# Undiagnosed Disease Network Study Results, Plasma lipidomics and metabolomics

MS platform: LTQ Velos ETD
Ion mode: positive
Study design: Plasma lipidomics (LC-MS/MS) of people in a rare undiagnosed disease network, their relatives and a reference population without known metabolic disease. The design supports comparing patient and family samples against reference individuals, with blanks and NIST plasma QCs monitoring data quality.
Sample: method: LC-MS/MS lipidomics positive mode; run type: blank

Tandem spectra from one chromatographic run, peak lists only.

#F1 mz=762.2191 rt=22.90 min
M/Z	norm. int.
281.105	39
282.074	30
283.084	71
284.095	22
431.137	51
433.192	25
504.160	24
505.176	85
506.184	55
507.182	100

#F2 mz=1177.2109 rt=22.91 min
M/Z	norm. int.
1041.299	19
1054.755	14
1071.587	7
1128.622	20
1129.310	48
1142.618	22
1143.308	47
1145.072	22
1145.875	8
1161.349	100

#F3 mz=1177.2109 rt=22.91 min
M/Z	norm. int.
966.144	6
1040.205	21
1054.317	10
1070.230	12
1127.618	17
1128.339	32
1142.218	57
1143.712	12
1144.522	7
1160.203	100

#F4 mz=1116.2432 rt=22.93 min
M/Z	norm. int.
905.174	13
979.193	22
992.219	10
993.258	100
1009.195	96
1067.283	41
1081.310	18
1083.289	18
1098.684	12
1099.311	40

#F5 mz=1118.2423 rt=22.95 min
M/Z	norm. int.
981.207	17
994.397	20
995.253	96
1010.284	19
1011.233	100
1069.182	58
1083.451	23
1085.263	26
1100.683	16
1101.320	59

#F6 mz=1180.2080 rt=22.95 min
M/Z	norm. int.
1043.198	16
1057.373	15
1073.390	22
1131.287	40
1144.781	12
1145.448	14
1146.730	14
1147.800	11
1162.076	25
1163.304	100

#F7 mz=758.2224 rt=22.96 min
M/Z	norm. int.
149.045	65
221.085	51
225.044	29
281.052	100
299.062	82
341.019	65
355.071	51
359.029	62
415.038	62
429.089	19

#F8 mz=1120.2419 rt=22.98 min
M/Z	norm. int.
995.009	18
996.297	21
997.283	73
1012.453	36
1013.292	81
1071.366	37
1085.388	18
1087.323	29
1101.867	18
1103.166	100

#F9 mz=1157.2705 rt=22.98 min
M/Z	norm. int.
729.517	34
770.165	31
771.795	35
873.315	31
996.255	29
1047.966	33
1098.204	50
1114.325	48
1122.651	61
1141.018	100

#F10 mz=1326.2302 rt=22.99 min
M/Z	norm. int.
1114.146	21
1130.227	19
1187.965	52
1201.565	27
1202.405	27
1204.195	51
1220.126	80
1275.530	33
1276.366	83
1292.206	100

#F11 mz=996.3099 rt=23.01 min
M/Z	norm. int.
341.026	56
355.056	82
356.154	49
371.095	100
372.157	59
429.084	44
430.132	26
445.129	88
446.134	70
909.299	34

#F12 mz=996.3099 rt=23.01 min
M/Z	norm. int.
267.055	11
281.107	20
340.998	31
355.066	80
371.076	100
429.010	63
445.069	100
503.142	19
519.210	30
908.138	17

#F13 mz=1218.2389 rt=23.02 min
M/Z	norm. int.
576.106	29
891.714	26
962.387	43
1057.125	25
1136.680	48
1143.430	28
1174.817	36
1188.039	54
1200.833	100
1201.463	27

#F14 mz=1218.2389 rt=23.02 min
M/Z	norm. int.
592.588	47
675.535	49
882.613	62
1088.278	43
1129.305	59
1130.190	52
1158.252	50
1176.118	83
1200.291	100
1202.176	79

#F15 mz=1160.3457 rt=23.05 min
M/Z	norm. int.
341.038	39
355.041	68
429.167	99
800.201	31
1072.949	21
1111.776	100
1112.604	88
1126.357	67
1139.120	22
1152.368	28

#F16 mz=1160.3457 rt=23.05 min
M/Z	norm. int.
355.214	21
429.158	45
445.370	16
507.260	10
593.475	13
873.295	14
1094.336	10
1110.517	41
1111.423	100
1116.989	13

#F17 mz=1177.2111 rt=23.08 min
M/Z	norm. int.
563.648	31
924.932	38
934.942	37
967.065	39
1054.293	100
1082.141	37
1087.294	34
1128.125	56
1130.904	40
1159.219	91

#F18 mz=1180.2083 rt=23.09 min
M/Z	norm. int.
477.277	52
539.078	54
671.780	100
782.862	77
873.386	65
906.559	62
1011.887	83
1037.611	88
1073.179	52
1162.515	68

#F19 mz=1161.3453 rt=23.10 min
M/Z	norm. int.
343.244	25
429.184	30
803.779	22
859.558	34
1074.950	22
1078.692	28
1112.989	23
1114.336	100
1120.182	27
1127.728	33

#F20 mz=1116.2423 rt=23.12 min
M/Z	norm. int.
355.091	6
980.190	17
994.215	16
1010.035	18
1067.288	6
1068.237	53
1082.123	100
1084.196	23
1099.496	13
1100.263	52

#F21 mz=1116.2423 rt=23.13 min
M/Z	norm. int.
905.118	10
979.088	24
993.030	23
1009.191	26
1066.459	8
1067.219	55
1081.167	100
1083.218	21
1098.256	12
1099.177	60

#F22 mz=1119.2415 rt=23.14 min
M/Z	norm. int.
908.232	7
982.236	18
996.175	23
1011.575	8
1012.322	26
1070.209	73
1083.510	22
1084.356	100
1086.440	24
1102.216	71

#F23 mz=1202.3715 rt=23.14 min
M/Z	norm. int.
492.408	18
1013.633	17
1027.307	26
1115.398	100
1124.309	18
1126.674	17
1143.122	35
1144.080	36
1185.088	18
1185.767	31

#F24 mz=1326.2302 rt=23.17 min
M/Z	norm. int.
1099.992	9
1114.144	6
1188.262	23
1202.288	14
1204.301	12
1220.221	21
1276.135	100
1292.096	97
1292.826	9
1296.154	7

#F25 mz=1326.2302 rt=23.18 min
M/Z	norm. int.
1113.316	10
1186.617	10
1187.242	28
1201.421	9
1203.341	40
1219.169	28
1263.883	9
1275.227	95
1291.157	100
1308.098	19

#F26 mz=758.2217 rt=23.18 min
M/Z	norm. int.
149.045	76
221.085	54
225.043	37
281.052	100
299.062	85
341.018	76
344.977	24
355.071	46
359.029	66
415.038	54

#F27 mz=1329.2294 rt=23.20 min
M/Z	norm. int.
1189.308	8
1190.311	30
1204.438	7
1206.104	23
1222.115	13
1278.196	100
1292.134	5
1293.094	10
1294.234	83
1295.121	7

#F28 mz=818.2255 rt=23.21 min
M/Z	norm. int.
149.045	29
221.085	42
225.043	17
281.052	44
285.010	22
299.062	36
341.019	24
355.071	100
359.029	21
415.038	23

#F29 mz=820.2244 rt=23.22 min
M/Z	norm. int.
149.045	54
221.085	60
239.095	25
281.052	52
285.010	28
299.062	43
341.018	29
355.071	100
356.071	50
357.068	67

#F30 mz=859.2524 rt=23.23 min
M/Z	norm. int.
109.026	39
131.863	38
189.175	39
219.990	39
242.250	40
355.127	50
465.671	40
517.439	43
781.569	100
788.808	43
